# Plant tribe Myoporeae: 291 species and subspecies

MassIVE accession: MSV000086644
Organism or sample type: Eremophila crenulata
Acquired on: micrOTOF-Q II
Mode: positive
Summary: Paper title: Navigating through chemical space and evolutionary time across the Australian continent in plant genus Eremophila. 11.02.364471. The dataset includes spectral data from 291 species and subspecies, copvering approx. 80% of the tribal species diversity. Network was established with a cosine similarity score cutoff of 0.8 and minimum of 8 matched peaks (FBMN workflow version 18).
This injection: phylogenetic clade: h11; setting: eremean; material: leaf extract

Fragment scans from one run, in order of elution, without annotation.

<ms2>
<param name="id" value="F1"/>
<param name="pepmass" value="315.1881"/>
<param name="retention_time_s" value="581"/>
<x>81.0689 91.0539 109.1006 131.0860 135.0443 143.0852 145.0997 149.0580 297.1856 302.0425</x>
<RelativeIntensity>31 43 46 31 31 31 31 44 29 100</RelativeIntensity>
</ms2>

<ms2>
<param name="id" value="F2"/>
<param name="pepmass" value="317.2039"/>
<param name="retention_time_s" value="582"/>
<x>81.0684 95.0844 105.0698 107.0858 117.0674 131.0855 143.0858 185.1321 302.0421 303.0397</x>
<RelativeIntensity>31 18 22 20 26 28 22 22 100 22</RelativeIntensity>
</ms2>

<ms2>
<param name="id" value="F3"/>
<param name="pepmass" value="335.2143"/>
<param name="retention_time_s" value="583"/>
<x>81.0695 91.0532 105.0701 127.1132 131.0856 143.0856 145.1004 175.1463 183.1169 185.1310</x>
<RelativeIntensity>36 35 40 30 100 39 30 33 31 77</RelativeIntensity>
</ms2>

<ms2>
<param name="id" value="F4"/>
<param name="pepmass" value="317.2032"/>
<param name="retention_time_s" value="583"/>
<x>81.0713 95.0839 107.0864 109.0991 117.0687 131.0860 143.0883 185.1321 302.0420 303.0444</x>
<RelativeIntensity>28 29 23 38 31 55 31 41 100 23</RelativeIntensity>
</ms2>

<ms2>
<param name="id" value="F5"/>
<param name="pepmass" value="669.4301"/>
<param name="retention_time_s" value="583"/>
<x>131.0855 253.1975 271.2044 289.2181 290.2137 299.1982 315.1959 317.2090 318.2084 335.2196</x>
<RelativeIntensity>18 26 59 72 23 44 42 100 30 32</RelativeIntensity>
</ms2>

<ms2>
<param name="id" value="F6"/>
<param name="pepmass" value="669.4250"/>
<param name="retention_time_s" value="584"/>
<x>253.1948 261.2195 271.2081 289.2169 299.2019 315.1956 316.2025 317.2125 333.1992 335.2156</x>
<RelativeIntensity>29 20 69 100 33 48 27 98 35 49</RelativeIntensity>
</ms2>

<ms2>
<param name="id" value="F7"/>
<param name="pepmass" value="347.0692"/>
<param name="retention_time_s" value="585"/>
<x>91.0557 117.0683 171.1190 317.0293 332.0520 333.0562</x>
<RelativeIntensity>3 4 5 4 100 12</RelativeIntensity>
</ms2>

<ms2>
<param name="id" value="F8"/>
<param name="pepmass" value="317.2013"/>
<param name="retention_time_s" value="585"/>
<x>81.0679 91.0555 93.0702 105.0703 129.0673 131.0849 143.0859 149.0595 185.1318 302.0424</x>
<RelativeIntensity>34 26 21 26 21 29 35 25 30 100</RelativeIntensity>
</ms2>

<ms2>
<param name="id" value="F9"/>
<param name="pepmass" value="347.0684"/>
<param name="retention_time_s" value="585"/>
<x>315.0374 317.0292 331.0463 332.0525 333.0556</x>
<RelativeIntensity>3 4 4 100 19</RelativeIntensity>
</ms2>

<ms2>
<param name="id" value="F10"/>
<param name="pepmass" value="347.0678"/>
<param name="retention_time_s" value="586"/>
<x>317.0297 332.0532 333.0541</x>
<RelativeIntensity>4 100 20</RelativeIntensity>
</ms2>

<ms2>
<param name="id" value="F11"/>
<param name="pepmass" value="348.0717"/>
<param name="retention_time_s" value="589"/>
<x>69.0357 117.0688 171.1158 181.0965 332.0543 333.0525</x>
<RelativeIntensity>3 5 4 5 100 21</RelativeIntensity>
</ms2>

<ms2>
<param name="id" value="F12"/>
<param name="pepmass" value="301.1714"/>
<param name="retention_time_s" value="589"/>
<x>91.0547 105.0691 109.0975 117.0715 157.0965 171.1147 181.0969 258.0547 286.0474 287.0472</x>
<RelativeIntensity>7 6 5 9 9 6 12 10 100 22</RelativeIntensity>
</ms2>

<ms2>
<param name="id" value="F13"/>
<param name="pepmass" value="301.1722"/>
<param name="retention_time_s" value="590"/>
<x>91.0529 105.0723 117.0705 145.1020 171.1133 237.1659 258.0563 285.0558 286.0482 287.0502</x>
<RelativeIntensity>6 4 10 5 6 5 6 4 100 21</RelativeIntensity>
</ms2>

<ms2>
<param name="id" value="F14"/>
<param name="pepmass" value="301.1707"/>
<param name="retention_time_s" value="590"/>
<x>79.0535 91.0523 105.0689 117.0704 129.0602 181.1053 258.0494 285.0361 286.0451 287.0494</x>
<RelativeIntensity>7 5 4 6 5 5 6 10 100 15</RelativeIntensity>
</ms2>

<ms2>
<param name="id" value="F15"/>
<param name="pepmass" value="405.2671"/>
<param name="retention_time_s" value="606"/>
<x>300.2316 328.2252 329.2305 330.2260 341.2953 342.2492 343.2472 360.2624 387.2606 388.2665</x>
<RelativeIntensity>9 100 21 8 8 18 13 6 19 7</RelativeIntensity>
</ms2>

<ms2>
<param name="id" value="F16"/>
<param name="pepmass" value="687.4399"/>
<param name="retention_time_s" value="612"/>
<x>243.2189 253.1920 271.2048 272.2092 289.2161 290.2205 299.1985 317.2105 318.2149 335.2232</x>
<RelativeIntensity>9 26 50 17 47 10 42 100 22 46</RelativeIntensity>
</ms2>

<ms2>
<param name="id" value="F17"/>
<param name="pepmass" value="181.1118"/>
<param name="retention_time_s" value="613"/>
<x>79.0546 91.0549 93.0703 95.0844 107.0854 119.0820 121.1013 135.1161 145.0997 163.1091</x>
<RelativeIntensity>38 33 80 41 100 20 39 64 21 21</RelativeIntensity>
</ms2>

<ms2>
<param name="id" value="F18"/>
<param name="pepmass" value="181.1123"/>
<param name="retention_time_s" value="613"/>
<x>79.0544 81.0702 91.0528 93.0695 95.0852 105.0703 107.0854 121.1010 135.1172 163.1119</x>
<RelativeIntensity>30 26 26 56 36 42 100 51 59 21</RelativeIntensity>
</ms2>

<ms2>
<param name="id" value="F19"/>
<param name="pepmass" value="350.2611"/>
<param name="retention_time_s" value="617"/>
<x>67.0555 107.0472 109.1004 117.0689 131.0849 147.1194 183.1083 241.1198 297.1832 332.2560</x>
<RelativeIntensity>54 58 66 74 58 61 70 56 91 100</RelativeIntensity>
</ms2>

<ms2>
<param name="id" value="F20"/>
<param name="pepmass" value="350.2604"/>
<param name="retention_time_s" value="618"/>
<x>69.0686 81.0712 91.0522 118.0848 133.0615 147.0817 149.0663 297.1883 302.2502 332.2592</x>
<RelativeIntensity>65 47 70 53 52 44 47 66 43 100</RelativeIntensity>
</ms2>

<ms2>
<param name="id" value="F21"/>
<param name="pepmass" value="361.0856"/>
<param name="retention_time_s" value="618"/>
<x>161.0928 197.1260 303.0511 316.2689 317.2640 328.0639 329.0558 331.0698 345.0570 346.0661</x>
<RelativeIntensity>21 29 35 30 22 32 24 44 20 100</RelativeIntensity>
</ms2>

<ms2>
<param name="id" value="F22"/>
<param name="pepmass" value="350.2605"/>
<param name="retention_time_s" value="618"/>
<x>69.0709 74.0582 81.0687 91.0544 117.0711 131.0481 155.0867 187.0844 241.1190 332.2557</x>
<RelativeIntensity>90 69 48 55 37 51 40 56 42 100</RelativeIntensity>
</ms2>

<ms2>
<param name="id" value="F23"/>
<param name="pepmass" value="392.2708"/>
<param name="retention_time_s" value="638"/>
<x>69.0707 71.0671 98.0596 105.0732 133.0654 135.1197 171.1358 201.1025 288.2383 374.2683</x>
<RelativeIntensity>87 60 94 73 73 67 58 60 100 60</RelativeIntensity>
</ms2>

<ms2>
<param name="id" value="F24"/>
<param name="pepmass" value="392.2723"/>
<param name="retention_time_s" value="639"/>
<x>81.0716 98.0624 107.0544 124.0733 163.1253 306.2353 344.2938 345.2899 374.2722 392.2774</x>
<RelativeIntensity>5 6 5 5 7 14 7 6 8 100</RelativeIntensity>
</ms2>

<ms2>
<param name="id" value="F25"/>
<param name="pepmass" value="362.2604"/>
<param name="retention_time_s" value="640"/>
<x>69.0708 102.0565 121.0633 121.1028 148.1220 304.2278 305.2296 316.2635 317.2687 318.2701</x>
<RelativeIntensity>14 16 13 11 11 53 19 100 19 14</RelativeIntensity>
</ms2>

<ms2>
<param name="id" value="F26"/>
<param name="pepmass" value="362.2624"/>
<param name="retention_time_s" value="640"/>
<x>83.0471 102.0541 119.0889 128.0730 213.1779 248.2057 304.2237 316.2632 317.2672 362.2674</x>
<RelativeIntensity>5 12 4 4 4 5 21 49 18 100</RelativeIntensity>
</ms2>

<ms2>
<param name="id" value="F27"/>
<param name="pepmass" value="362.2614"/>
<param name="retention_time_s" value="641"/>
<x>81.0720 102.0538 248.1978 274.2270 304.2262 305.2430 316.2614 317.2667 344.2580 362.2662</x>
<RelativeIntensity>3 8 3 4 24 5 51 12 6 100</RelativeIntensity>
</ms2>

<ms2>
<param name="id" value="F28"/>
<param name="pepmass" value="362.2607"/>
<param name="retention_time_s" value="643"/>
<x>69.0707 81.0716 102.0545 109.0999 119.0842 304.2282 305.2245 316.2621 317.2718 344.2530</x>
<RelativeIntensity>9 6 15 11 4 29 15 100 15 5</RelativeIntensity>
</ms2>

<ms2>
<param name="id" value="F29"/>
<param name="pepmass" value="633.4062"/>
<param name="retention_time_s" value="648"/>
<x>109.0982 144.0901 145.1044 243.1333 253.1918 271.1972 299.2004 300.2044 524.3676 633.4125</x>
<RelativeIntensity>10 6 6 7 8 10 16 6 8 100</RelativeIntensity>
</ms2>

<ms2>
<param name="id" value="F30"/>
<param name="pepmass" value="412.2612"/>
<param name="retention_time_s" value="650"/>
<x>81.0689 95.0843 109.1000 157.1002 197.1332 243.1373 253.1934 281.1883 299.1975 341.2095</x>
<RelativeIntensity>35 35 59 33 48 64 100 60 85 30</RelativeIntensity>
</ms2>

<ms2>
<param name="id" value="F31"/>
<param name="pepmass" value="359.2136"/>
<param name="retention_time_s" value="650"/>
<x>109.1007 143.0838 145.1004 157.0981 197.1313 225.1244 243.1379 253.1946 281.1883 299.1990</x>
<RelativeIntensity>40 40 43 36 100 40 45 76 87 65</RelativeIntensity>
</ms2>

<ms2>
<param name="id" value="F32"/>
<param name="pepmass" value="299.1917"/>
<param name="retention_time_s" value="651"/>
<x>105.0684 109.1006 117.0689 131.0866 143.0864 145.1016 157.0992 187.0719 197.1316 253.1958</x>
<RelativeIntensity>62 47 43 70 100 58 49 45 42 74</RelativeIntensity>
</ms2>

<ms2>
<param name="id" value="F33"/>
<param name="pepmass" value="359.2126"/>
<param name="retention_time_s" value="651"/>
<x>109.1016 131.0838 145.1012 157.1006 185.1357 197.1323 243.1370 253.1928 281.1885 299.1993</x>
<RelativeIntensity>36 34 38 34 35 82 50 100 73 52</RelativeIntensity>
</ms2>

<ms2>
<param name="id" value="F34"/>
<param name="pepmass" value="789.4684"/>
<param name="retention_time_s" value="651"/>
<x>243.1385 253.1940 271.2064 281.1898 299.2002 300.2026 317.2093 341.2101 359.2206 360.2250</x>
<RelativeIntensity>25 48 13 14 100 21 16 39 44 10</RelativeIntensity>
</ms2>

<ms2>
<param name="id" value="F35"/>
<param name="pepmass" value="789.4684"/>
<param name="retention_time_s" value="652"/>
<x>243.1374 253.1954 271.2047 281.1903 299.2001 300.2039 317.2106 341.2100 359.2204 360.2238</x>
<RelativeIntensity>25 46 15 17 100 18 16 46 50 11</RelativeIntensity>
</ms2>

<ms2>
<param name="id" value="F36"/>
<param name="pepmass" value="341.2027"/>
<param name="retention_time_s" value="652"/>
<x>119.0847 145.1026 147.0852 169.1006 171.1126 183.1164 197.1326 211.1455 253.1943 281.1902</x>
<RelativeIntensity>25 26 24 25 22 47 44 36 76 100</RelativeIntensity>
</ms2>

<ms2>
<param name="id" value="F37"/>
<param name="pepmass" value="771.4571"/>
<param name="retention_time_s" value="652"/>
<x>243.1380 253.1935 271.2053 281.1916 299.2008 300.2042 317.2085 341.2103 359.2200 360.2231</x>
<RelativeIntensity>27 72 20 17 100 15 15 56 50 15</RelativeIntensity>
</ms2>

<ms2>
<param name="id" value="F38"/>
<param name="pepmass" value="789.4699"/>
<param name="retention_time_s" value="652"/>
<x>243.1373 253.1945 271.2047 281.1890 299.2000 300.2030 313.2155 317.2108 341.2094 359.2206</x>
<RelativeIntensity>24 49 14 16 100 22 10 16 42 49</RelativeIntensity>
</ms2>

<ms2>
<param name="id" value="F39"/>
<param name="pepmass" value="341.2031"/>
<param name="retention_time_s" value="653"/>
<x>69.0691 107.0829 131.0858 145.1006 169.1015 183.1152 197.1300 211.1432 253.1952 281.1897</x>
<RelativeIntensity>32 33 30 43 35 45 62 34 81 100</RelativeIntensity>
</ms2>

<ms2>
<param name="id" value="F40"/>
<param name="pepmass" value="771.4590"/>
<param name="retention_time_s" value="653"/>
<x>197.1317 243.1366 253.1950 254.1948 281.1878 299.1997 300.2062 313.2147 341.2119 359.2217</x>
<RelativeIntensity>12 21 52 14 18 100 19 14 49 47</RelativeIntensity>
</ms2>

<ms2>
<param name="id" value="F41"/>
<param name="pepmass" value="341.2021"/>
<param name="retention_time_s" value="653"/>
<x>69.0701 143.0833 145.1016 155.0855 169.0985 183.1174 197.1306 211.1470 253.1941 281.1874</x>
<RelativeIntensity>29 27 32 33 33 30 56 40 76 100</RelativeIntensity>
</ms2>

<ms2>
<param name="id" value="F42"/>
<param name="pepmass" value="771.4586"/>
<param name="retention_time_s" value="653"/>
<x>243.1349 253.1949 271.2035 281.1911 299.2004 300.2078 317.2106 341.2085 342.2122 359.2208</x>
<RelativeIntensity>26 67 21 22 100 28 17 61 18 65</RelativeIntensity>
</ms2>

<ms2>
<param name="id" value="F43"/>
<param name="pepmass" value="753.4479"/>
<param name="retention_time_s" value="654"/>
<x>243.1387 253.1939 254.2014 271.2025 281.1877 299.1971 300.1985 341.2103 342.2154 359.2200</x>
<RelativeIntensity>23 100 22 19 19 88 22 49 17 47</RelativeIntensity>
</ms2>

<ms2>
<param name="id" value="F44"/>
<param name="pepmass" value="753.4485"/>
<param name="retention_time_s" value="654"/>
<x>243.1342 253.1944 254.1953 281.1866 299.1984 300.2103 313.2130 317.2076 341.2091 359.2199</x>
<RelativeIntensity>21 92 26 21 100 20 18 16 77 63</RelativeIntensity>
</ms2>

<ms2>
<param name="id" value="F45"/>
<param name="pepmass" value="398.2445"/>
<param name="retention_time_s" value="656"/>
<x>95.0832 109.0970 113.0938 131.0851 145.0989 239.1804 257.1898 258.1822 285.1841 286.1902</x>
<RelativeIntensity>18 15 35 100 31 42 66 17 52 16</RelativeIntensity>
</ms2>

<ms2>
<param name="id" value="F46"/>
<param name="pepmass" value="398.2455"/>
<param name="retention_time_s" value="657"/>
<x>113.0946 131.0844 145.1009 199.1450 239.1757 240.1825 257.1902 285.1856 286.2079 303.2019</x>
<RelativeIntensity>44 100 30 29 48 17 59 66 18 20</RelativeIntensity>
</ms2>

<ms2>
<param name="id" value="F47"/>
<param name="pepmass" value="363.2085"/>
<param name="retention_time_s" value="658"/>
<x>113.0937 131.0856 194.1241 199.1493 239.1891 257.1968 285.1830 304.2255 305.2334 316.2682</x>
<RelativeIntensity>11 64 13 12 13 16 52 100 28 47</RelativeIntensity>
</ms2>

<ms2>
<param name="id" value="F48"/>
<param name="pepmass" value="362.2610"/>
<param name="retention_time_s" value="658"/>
<x>95.0860 113.0951 131.0852 199.1519 257.1841 285.1759 304.2305 305.2355 316.2604 362.2648</x>
<RelativeIntensity>11 12 19 9 10 14 72 16 28 100</RelativeIntensity>
</ms2>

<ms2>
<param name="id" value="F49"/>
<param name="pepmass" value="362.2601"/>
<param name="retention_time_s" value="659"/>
<x>95.0834 131.0853 143.0836 169.0986 183.1142 198.1364 199.1433 304.2280 305.2284 316.2667</x>
<RelativeIntensity>17 16 15 13 13 15 15 100 42 39</RelativeIntensity>
</ms2>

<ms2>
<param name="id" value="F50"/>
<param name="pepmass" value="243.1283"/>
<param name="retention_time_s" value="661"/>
<x>91.0529 105.0692 129.0693 142.0778 143.0846 155.0833 157.1002 169.1001 182.1080 197.1316</x>
<RelativeIntensity>32 48 38 34 77 62 100 61 58 85</RelativeIntensity>
</ms2>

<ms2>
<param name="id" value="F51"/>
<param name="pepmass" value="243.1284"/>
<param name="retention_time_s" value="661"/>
<x>91.0542 105.0672 129.0700 142.0774 143.0853 155.0842 157.1003 169.1009 182.1077 197.1315</x>
<RelativeIntensity>36 38 35 35 73 59 100 56 44 71</RelativeIntensity>
</ms2>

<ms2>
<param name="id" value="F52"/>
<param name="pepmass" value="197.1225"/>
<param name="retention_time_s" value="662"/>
<x>141.0699 141.1012 153.0712 154.0799 155.0845 156.0957 167.0861 168.0907 169.1028 182.1071</x>
<RelativeIntensity>28 9 17 15 100 12 46 24 35 38</RelativeIntensity>
</ms2>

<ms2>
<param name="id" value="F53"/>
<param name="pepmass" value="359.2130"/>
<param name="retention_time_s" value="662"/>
<x>69.0695 93.0700 109.1010 143.0855 157.1013 197.1313 225.1266 243.1377 253.1942 281.1884</x>
<RelativeIntensity>30 27 43 27 43 99 71 100 72 47</RelativeIntensity>
</ms2>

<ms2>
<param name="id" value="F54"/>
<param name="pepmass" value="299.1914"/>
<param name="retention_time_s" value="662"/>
<x>93.0697 105.0701 109.1010 131.0831 143.0845 145.1012 157.1017 171.1167 197.1341 253.1945</x>
<RelativeIntensity>49 41 45 66 38 56 49 41 41 100</RelativeIntensity>
</ms2>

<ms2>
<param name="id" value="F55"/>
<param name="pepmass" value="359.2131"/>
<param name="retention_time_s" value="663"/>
<x>69.0690 93.0691 109.1020 143.0857 157.1005 197.1320 225.1276 243.1379 253.1933 281.1888</x>
<RelativeIntensity>29 28 43 27 45 100 62 95 52 36</RelativeIntensity>
</ms2>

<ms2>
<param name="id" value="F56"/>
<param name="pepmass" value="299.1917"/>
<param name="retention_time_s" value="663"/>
<x>93.0691 105.0697 131.0865 143.0864 145.0982 157.0999 159.1172 183.1163 197.1311 253.1945</x>
<RelativeIntensity>40 55 41 55 63 42 44 40 38 100</RelativeIntensity>
</ms2>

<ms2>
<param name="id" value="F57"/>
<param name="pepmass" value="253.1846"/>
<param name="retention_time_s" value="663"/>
<x>83.0855 143.0850 155.0842 156.0887 157.0999 159.1166 169.1006 183.1159 197.1327 211.1489</x>
<RelativeIntensity>14 22 100 13 18 14 55 32 36 14</RelativeIntensity>
</ms2>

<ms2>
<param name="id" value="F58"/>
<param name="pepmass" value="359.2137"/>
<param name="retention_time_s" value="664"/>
<x>69.0691 95.0854 109.1004 145.1018 157.1000 197.1320 225.1272 243.1372 253.1937 281.1920</x>
<RelativeIntensity>34 27 44 29 38 100 66 95 56 38</RelativeIntensity>
</ms2>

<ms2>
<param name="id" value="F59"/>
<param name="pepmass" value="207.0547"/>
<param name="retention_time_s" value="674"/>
<x>65.0387 89.0385 91.0543 104.0232 118.0421 119.0479 132.0201 147.0423 149.0367 179.0778</x>
<RelativeIntensity>17 10 100 7 15 63 18 37 13 10</RelativeIntensity>
</ms2>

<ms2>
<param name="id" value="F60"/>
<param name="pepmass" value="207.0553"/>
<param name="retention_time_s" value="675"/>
<x>65.0370 89.0358 91.0546 117.0357 119.0483 132.0188 135.0437 146.0357 147.0437 149.0250</x>
<RelativeIntensity>26 17 100 14 59 20 13 14 41 18</RelativeIntensity>
</ms2>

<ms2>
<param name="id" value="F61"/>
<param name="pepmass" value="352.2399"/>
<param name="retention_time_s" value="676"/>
<x>69.0695 109.1009 121.1031 133.0993 145.1011 177.0880 243.2056 253.1937 299.1999 300.1989</x>
<RelativeIntensity>36 61 24 26 24 25 24 37 100 27</RelativeIntensity>
</ms2>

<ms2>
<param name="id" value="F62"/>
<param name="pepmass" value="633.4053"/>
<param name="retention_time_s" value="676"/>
<x>243.2153 251.1618 253.1922 271.2010 281.1906 282.1911 299.2019 300.1975 317.2077 318.2050</x>
<RelativeIntensity>10 10 25 32 27 13 100 27 37 11</RelativeIntensity>
</ms2>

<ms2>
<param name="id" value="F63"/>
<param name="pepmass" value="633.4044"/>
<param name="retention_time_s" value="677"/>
<x>243.1414 243.2106 253.1882 263.1741 271.2048 281.1899 282.1952 299.2012 300.2032 317.2086</x>
<RelativeIntensity>16 12 26 20 40 48 13 100 26 46</RelativeIntensity>
</ms2>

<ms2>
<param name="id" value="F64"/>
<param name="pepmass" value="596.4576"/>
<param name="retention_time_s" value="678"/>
<x>211.1310 281.1759 359.2300 538.4778 578.4676</x>
<RelativeIntensity>80 100 71 84 76</RelativeIntensity>
</ms2>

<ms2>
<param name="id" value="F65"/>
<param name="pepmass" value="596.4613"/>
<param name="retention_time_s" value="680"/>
<x>303.2097 538.4371 578.4562 596.4651</x>
<RelativeIntensity>2 3 3 100</RelativeIntensity>
</ms2>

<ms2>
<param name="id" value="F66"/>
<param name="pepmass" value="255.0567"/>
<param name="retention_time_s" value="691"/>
<x>103.0543 105.0724 131.0500 147.1147 152.9725 153.0183 155.0884 169.1033 171.1464 215.1028</x>
<RelativeIntensity>25 35 32 25 26 100 39 25 25 26</RelativeIntensity>
</ms2>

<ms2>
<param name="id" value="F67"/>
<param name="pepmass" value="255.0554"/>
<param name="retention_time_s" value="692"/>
<x>67.0140 95.0838 103.0536 129.0332 129.0645 131.0455 131.0839 145.1312 153.0180 154.1207</x>
<RelativeIntensity>13 14 21 17 15 17 22 14 100 12</RelativeIntensity>
</ms2>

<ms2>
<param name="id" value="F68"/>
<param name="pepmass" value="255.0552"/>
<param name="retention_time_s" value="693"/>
<x>103.0532 105.0360 119.0845 129.0342 131.0479 147.0439 153.0177 154.0174 155.0865 187.0937</x>
<RelativeIntensity>19 7 6 6 11 8 100 8 5 5</RelativeIntensity>
</ms2>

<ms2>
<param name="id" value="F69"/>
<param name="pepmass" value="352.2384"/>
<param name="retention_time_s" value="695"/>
<x>93.0676 95.0845 109.1006 119.0833 121.1038 143.0847 157.1018 253.1884 271.2070 299.1969</x>
<RelativeIntensity>37 42 100 41 41 43 40 49 34 52</RelativeIntensity>
</ms2>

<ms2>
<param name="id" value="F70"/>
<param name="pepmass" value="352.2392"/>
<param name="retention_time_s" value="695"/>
<x>81.0702 95.0859 109.1005 119.0849 143.0854 187.1465 197.1310 253.1922 271.2017 299.1996</x>
<RelativeIntensity>44 63 100 42 45 41 62 46 55 58</RelativeIntensity>
</ms2>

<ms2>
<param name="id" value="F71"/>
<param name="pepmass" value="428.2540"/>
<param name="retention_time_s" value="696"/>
<x>95.0834 109.0982 143.0822 197.1313 231.1351 243.1377 244.1379 253.1929 281.1876 299.1965</x>
<RelativeIntensity>17 26 15 55 20 100 20 64 16 31</RelativeIntensity>
</ms2>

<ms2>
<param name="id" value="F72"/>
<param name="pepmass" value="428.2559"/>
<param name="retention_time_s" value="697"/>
<x>109.0998 197.1330 225.1241 231.1392 243.1367 244.1443 253.1944 281.1877 299.1978 341.2097</x>
<RelativeIntensity>21 53 30 20 100 26 38 34 38 30</RelativeIntensity>
</ms2>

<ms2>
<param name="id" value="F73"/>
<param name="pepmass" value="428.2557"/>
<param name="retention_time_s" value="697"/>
<x>109.1006 197.1318 225.1288 231.1357 243.1371 244.1399 253.1961 281.1862 299.1965 341.2083</x>
<RelativeIntensity>25 46 17 23 100 17 42 23 33 25</RelativeIntensity>
</ms2>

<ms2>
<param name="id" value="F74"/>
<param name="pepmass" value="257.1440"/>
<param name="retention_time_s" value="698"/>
<x>131.0478 153.0181 169.0985 255.0647</x>
<RelativeIntensity>6 18 4 100</RelativeIntensity>
</ms2>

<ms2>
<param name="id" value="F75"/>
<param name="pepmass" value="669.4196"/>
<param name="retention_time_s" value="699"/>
<x>243.1391 253.1999 257.1558 271.2010 281.1926 289.2154 299.1982 300.2063 317.2095 335.2193</x>
<RelativeIntensity>15 21 14 36 14 15 100 24 52 16</RelativeIntensity>
</ms2>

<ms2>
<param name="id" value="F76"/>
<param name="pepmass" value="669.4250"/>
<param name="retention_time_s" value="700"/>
<x>187.0732 243.1412 243.2060 253.1946 271.2051 281.1871 299.1981 300.2026 317.2108 335.2179</x>
<RelativeIntensity>19 13 11 17 27 15 100 20 58 20</RelativeIntensity>
</ms2>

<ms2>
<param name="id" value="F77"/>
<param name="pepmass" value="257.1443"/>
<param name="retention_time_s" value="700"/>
<x>67.0513 81.0686 91.0529 105.0693 143.0875 145.0631 153.0179 157.1015 169.1038 255.0633</x>
<RelativeIntensity>5 7 8 5 6 5 16 6 5 100</RelativeIntensity>
</ms2>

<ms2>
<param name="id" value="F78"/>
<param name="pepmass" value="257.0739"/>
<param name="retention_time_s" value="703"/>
<x>79.0532 103.0551 104.0567 107.0478 129.0706 131.0494 153.0174 154.0190 173.0556 255.0645</x>
<RelativeIntensity>6 14 8 6 9 45 100 10 7 53</RelativeIntensity>
</ms2>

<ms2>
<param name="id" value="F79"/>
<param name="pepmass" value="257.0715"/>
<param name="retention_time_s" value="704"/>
<x>103.0541 105.0329 107.0474 131.0482 132.0534 151.0358 153.0172 154.0214 255.0677</x>
<RelativeIntensity>17 3 3 55 4 3 100 8 21</RelativeIntensity>
</ms2>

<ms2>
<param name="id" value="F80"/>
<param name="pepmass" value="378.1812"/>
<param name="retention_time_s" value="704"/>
<x>109.1002 131.0878 145.0262 157.1001 177.0548 178.0568 179.0606 185.1299 271.2200 299.2004</x>
<RelativeIntensity>14 8 9 6 100 19 5 7 6 8</RelativeIntensity>
</ms2>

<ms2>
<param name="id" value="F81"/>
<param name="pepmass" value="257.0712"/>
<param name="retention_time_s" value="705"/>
<x>91.0534 103.0539 131.0488 132.0529 151.0381 153.0175 154.0227 173.0582 255.0661</x>
<RelativeIntensity>3 13 45 4 4 100 6 5 8</RelativeIntensity>
</ms2>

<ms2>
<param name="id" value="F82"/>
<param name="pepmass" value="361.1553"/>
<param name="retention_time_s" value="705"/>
<x>81.0684 106.0738 111.1151 145.0275 161.1281 163.0793 177.0525 178.0605 180.9918 201.1724</x>
<RelativeIntensity>5 5 5 25 7 6 100 14 5 5</RelativeIntensity>
</ms2>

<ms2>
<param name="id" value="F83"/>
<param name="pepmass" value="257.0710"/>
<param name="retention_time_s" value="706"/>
<x>103.0528 131.0493 132.0515 151.0378 153.0179 154.0202</x>
<RelativeIntensity>15 46 5 3 100 6</RelativeIntensity>
</ms2>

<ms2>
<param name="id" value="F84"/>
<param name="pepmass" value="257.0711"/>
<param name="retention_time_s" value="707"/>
<x>103.0532 107.0491 131.0486 132.0515 153.0174 154.0210</x>
<RelativeIntensity>17 3 46 4 100 7</RelativeIntensity>
</ms2>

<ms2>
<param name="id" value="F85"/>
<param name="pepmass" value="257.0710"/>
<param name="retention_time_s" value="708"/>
<x>103.0540 131.0489 132.0519 153.0179 154.0208 173.0586</x>
<RelativeIntensity>13 45 4 100 7 3</RelativeIntensity>
</ms2>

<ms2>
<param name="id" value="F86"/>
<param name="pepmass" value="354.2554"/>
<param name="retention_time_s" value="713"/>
<x>95.0854 105.0704 109.0998 119.0859 120.0856 121.0996 145.1002 157.1002 159.1153 283.2056</x>
<RelativeIntensity>26 24 20 100 21 18 23 64 90 16</RelativeIntensity>
</ms2>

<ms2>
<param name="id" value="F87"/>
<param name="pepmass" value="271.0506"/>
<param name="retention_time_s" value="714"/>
<x>105.0315 131.0828 141.0690 153.0161 155.0467 165.0279 168.0027 197.0554 202.0534 215.0683</x>
<RelativeIntensity>31 31 25 59 23 26 100 21 24 32</RelativeIntensity>
</ms2>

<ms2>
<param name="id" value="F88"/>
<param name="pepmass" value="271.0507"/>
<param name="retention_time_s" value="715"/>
<x>91.0496 105.0328 111.1144 117.0661 153.0166 155.0466 165.0154 168.0031 197.0591 215.0731</x>
<RelativeIntensity>33 91 25 26 66 28 46 100 25 56</RelativeIntensity>
</ms2>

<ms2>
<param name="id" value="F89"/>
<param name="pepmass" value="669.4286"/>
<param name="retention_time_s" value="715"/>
<x>243.1377 253.1920 271.2048 289.2124 290.2120 299.2012 300.2054 317.2122 318.2097 335.2223</x>
<RelativeIntensity>25 44 63 46 19 100 18 88 21 36</RelativeIntensity>
</ms2>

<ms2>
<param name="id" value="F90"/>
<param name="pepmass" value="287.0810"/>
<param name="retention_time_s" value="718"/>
<x>168.0050 270.0517 271.0540 272.0568 285.0743</x>
<RelativeIntensity>4 100 36 5 28</RelativeIntensity>
</ms2>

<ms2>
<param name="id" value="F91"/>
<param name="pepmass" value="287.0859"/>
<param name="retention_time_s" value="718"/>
<x>168.0046 183.0273 270.0512 271.0550 272.0571 285.0737</x>
<RelativeIntensity>6 6 100 34 4 29</RelativeIntensity>
</ms2>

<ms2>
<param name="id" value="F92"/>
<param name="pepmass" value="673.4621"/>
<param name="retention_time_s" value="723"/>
<x>191.0971 209.1151 245.1525 246.1562 255.2099 301.2122 302.2142 303.2392 319.2355 320.2313</x>
<RelativeIntensity>12 13 16 13 26 100 14 9 30 9</RelativeIntensity>
</ms2>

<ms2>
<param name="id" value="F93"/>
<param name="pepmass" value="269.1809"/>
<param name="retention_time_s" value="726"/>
<x>85.0626 105.0711 117.0752 129.0693 131.0865 143.0811 145.1024 155.0860 169.1030 185.1374</x>
<RelativeIntensity>51 27 25 35 100 53 31 24 34 69</RelativeIntensity>
</ms2>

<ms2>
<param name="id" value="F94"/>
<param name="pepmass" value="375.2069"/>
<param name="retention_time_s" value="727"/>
<x>125.0950 129.0667 131.0838 143.0849 145.1021 185.1297 195.1180 213.1258 251.1804 297.1850</x>
<RelativeIntensity>44 23 90 35 23 81 23 29 26 100</RelativeIntensity>
</ms2>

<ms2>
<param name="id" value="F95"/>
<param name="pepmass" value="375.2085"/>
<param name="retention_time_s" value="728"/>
<x>81.0696 125.0973 131.0858 143.0866 145.1025 185.1319 195.1151 251.1806 269.1888 297.1827</x>
<RelativeIntensity>25 31 68 24 25 56 24 23 20 100</RelativeIntensity>
</ms2>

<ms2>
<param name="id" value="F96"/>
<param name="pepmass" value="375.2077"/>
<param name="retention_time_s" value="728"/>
<x>91.0539 97.0652 125.0973 131.0849 143.0828 185.1310 195.1177 251.1792 297.1842 298.1863</x>
<RelativeIntensity>23 17 33 100 22 65 19 17 82 28</RelativeIntensity>
</ms2>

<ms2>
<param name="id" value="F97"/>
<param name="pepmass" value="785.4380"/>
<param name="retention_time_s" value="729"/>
<x>125.0932 251.1839 269.1880 297.1856 298.1912 315.2032 329.2109 357.2102 375.2148 376.2168</x>
<RelativeIntensity>12 19 79 100 14 23 46 41 71 24</RelativeIntensity>
</ms2>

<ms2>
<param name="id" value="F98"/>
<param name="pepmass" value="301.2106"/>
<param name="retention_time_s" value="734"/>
<x>285.0385 286.0457 287.0489</x>
<RelativeIntensity>7 100 16</RelativeIntensity>
</ms2>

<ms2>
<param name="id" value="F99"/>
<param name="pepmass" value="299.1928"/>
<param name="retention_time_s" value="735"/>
<x>285.0387 286.0466 287.0498</x>
<RelativeIntensity>7 100 10</RelativeIntensity>
</ms2>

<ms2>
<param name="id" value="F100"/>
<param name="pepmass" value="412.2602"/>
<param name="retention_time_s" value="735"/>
<x>81.0703 109.1019 127.1118 131.0863 169.1000 185.1312 253.1924 271.2049 299.2008 300.2052</x>
<RelativeIntensity>11 22 23 59 13 44 38 44 100 20</RelativeIntensity>
</ms2>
